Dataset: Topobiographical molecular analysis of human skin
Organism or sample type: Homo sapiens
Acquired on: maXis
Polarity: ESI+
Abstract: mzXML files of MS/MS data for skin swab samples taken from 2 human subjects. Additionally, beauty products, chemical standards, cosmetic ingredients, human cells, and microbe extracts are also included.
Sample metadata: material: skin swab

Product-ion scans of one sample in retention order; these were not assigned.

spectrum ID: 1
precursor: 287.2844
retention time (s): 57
        m/e Intensity %
    103.073          26
    117.088          13
    125.092          20
    131.107          19
    139.112          17
    178.169          11
    201.181          21
    215.200          14
    216.200          15
    285.278         100
END

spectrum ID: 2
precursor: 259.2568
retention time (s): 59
        m/e Intensity %
    103.075          28
    113.140          10
    117.089          19
    121.100          14
    125.097          22
    149.131          12
    159.138          14
    201.181          12
    219.210          19
    257.247         100
END

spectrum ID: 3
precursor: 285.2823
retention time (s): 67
        m/e Intensity %
    103.074         100
    121.099          35
    131.105          40
    135.117          37
    153.126          47
    163.143          53
    173.153          37
    177.163          38
    201.187          50
    229.216          52
END

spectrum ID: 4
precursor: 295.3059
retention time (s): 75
        m/e Intensity %
     89.059           5
     95.085           6
    103.076           5
    109.099           9
    123.116           8
    219.204           9
    239.235          12
    245.881           6
    257.246         100
    275.254          11
END

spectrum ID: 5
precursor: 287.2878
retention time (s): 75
        m/e Intensity %
    117.087          14
    121.101          13
    135.114          13
    139.111          11
    153.129          12
    159.137          19
    187.166          15
    201.183          17
    285.279         100
    287.284          12
END

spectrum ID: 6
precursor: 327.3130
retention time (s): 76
        m/e Intensity %
    123.115           5
    137.132           6
    267.266           8
    285.277         100
    286.280          28
    303.286          14
    304.286           5
END

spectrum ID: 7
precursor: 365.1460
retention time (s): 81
        m/e Intensity %
    109.064          43
    115.047          52
    169.193          43
    183.093          43
    245.087          45
    278.048          43
    285.281         100
    290.057          59
    321.310          43
    363.248          57
END

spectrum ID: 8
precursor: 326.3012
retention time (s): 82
        m/e Intensity %
    137.131           6
    139.111           4
    181.158           4
    267.266          16
    268.272           5
    285.277         100
    286.282          22
    287.278           4
    303.288          20
    304.287           5
END

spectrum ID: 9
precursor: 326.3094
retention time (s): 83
        m/e Intensity %
     95.085           6
    267.267          18
    285.278         100
    286.280          23
    303.287          17
    304.291           5
END

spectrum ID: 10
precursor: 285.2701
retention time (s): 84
        m/e Intensity %
    103.075         100
    117.088          60
    131.107          62
    139.112          63
    145.122          83
    149.132          61
    201.182          80
    215.198          61
    243.225          59
    247.243          85
END

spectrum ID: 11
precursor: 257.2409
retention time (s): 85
        m/e Intensity %
    103.074         100
    109.100          54
    111.112          42
    117.090          71
    121.100          45
    131.107          36
    153.125          49
    163.147          45
    173.153          38
    201.186          42
END

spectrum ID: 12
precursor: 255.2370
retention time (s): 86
        m/e Intensity %
     95.084          52
     97.099          45
    111.116          67
    117.092          66
    121.100          86
    125.094         100
    135.118          45
    145.119          47
    163.148          48
    167.140          60
END

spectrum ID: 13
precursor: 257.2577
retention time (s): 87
        m/e Intensity %
    101.059          47
    103.075         100
    107.084          45
    117.090          62
    131.104          37
    135.116          43
    139.110          60
    145.121          57
    173.153          37
    187.166          56
END

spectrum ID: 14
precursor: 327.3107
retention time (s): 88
        m/e Intensity %
     95.084           6
    109.103           6
    123.117           6
    137.131           7
    249.254           5
    267.267          21
    268.266           5
    285.277         100
    286.281          27
    303.287          23
END

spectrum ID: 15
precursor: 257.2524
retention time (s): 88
        m/e Intensity %
    103.075          98
    109.099          43
    111.079          46
    117.089          70
    125.093          63
    131.106         100
    145.119          76
    149.132          58
    173.153          80
    187.168          60
END

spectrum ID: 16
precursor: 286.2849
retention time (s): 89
        m/e Intensity %
    103.074         100
    109.101          56
    111.077          51
    117.094          61
    125.096          41
    131.104          43
    167.144          56
    187.164          80
    215.197          46
    230.216          42
END

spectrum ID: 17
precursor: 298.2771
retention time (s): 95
        m/e Intensity %
     95.084           4
    103.074           6
    109.101           5
    123.115           4
    239.236          14
    240.239           4
    257.246         100
    258.249          19
    275.257          12
    276.260           5
END

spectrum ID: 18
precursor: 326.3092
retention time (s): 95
        m/e Intensity %
    103.073           5
    109.101           7
    111.115           7
    137.133           5
    229.216           6
    267.266          15
    285.277         100
    286.280          29
    303.287          33
    304.292           5
END

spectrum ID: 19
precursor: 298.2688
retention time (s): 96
        m/e Intensity %
     95.084           5
    109.100           4
    201.182           4
    221.224           5
    239.238          17
    257.247         100
    258.249          30
    275.258          30
    276.261           6
END

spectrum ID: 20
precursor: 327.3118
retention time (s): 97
        m/e Intensity %
     95.084           5
    103.073           4
    109.100           5
    249.257           6
    267.265          14
    268.270           5
    285.277         100
    286.281          13
    303.287          22
    304.292           6
END

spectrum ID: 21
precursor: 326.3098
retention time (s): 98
        m/e Intensity %
    267.265          15
    285.278         100
    286.281          17
    287.282           6
    303.287          22
    304.290           6
END

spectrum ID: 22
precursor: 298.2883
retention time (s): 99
        m/e Intensity %
    123.116           4
    137.132           4
    151.145           4
    239.236          13
    240.240           8
    257.246         100
    258.250          19
    275.255          18
    276.257           5
END

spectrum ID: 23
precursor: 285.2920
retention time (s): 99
        m/e Intensity %
    103.074         100
    111.115          46
    117.090          89
    125.096          54
    163.148          45
    177.159          52
    181.159          41
    187.170          44
    201.182          46
    243.230          43
END

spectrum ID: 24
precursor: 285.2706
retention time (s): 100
        m/e Intensity %
    103.075         100
    109.103          54
    121.100          47
    125.095          62
    135.114          42
    137.131          42
    167.143          51
    173.153          45
    191.175          50
    201.183          44
END

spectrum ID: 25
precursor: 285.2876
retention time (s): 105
        m/e Intensity %
    103.073         100
    109.098          44
    125.096          57
    131.107          32
    149.133          37
    173.154          36
    201.185          31
    215.195          64
    248.242          34
    265.252          57
END

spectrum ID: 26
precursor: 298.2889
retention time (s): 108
        m/e Intensity %
    109.099           6
    111.117           5
    135.114           5
    177.162           5
    239.235          12
    257.245         100
    258.247          19
    275.257          27
    276.256           5
END

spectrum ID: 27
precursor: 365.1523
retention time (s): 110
        m/e Intensity %
    121.069         100
    232.073         100
    321.147          78
    361.209          96
END

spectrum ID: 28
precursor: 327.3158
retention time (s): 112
        m/e Intensity %
    249.254           5
    267.266          45
    268.269          18
    285.277         100
    286.282          25
    287.284           6
    303.288          17
    304.289           6
END

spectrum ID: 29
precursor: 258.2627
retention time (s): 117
        m/e Intensity %
     95.083          58
    101.059          49
    103.073         100
    121.098          44
    125.097          49
    131.110          46
    149.131          52
    159.137          42
    187.166          52
    201.184          37
END

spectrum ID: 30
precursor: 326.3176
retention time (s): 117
        m/e Intensity %
    267.265           6
    285.278         100
    286.280          20
    287.283           5
    303.288          13
    304.289           4
END
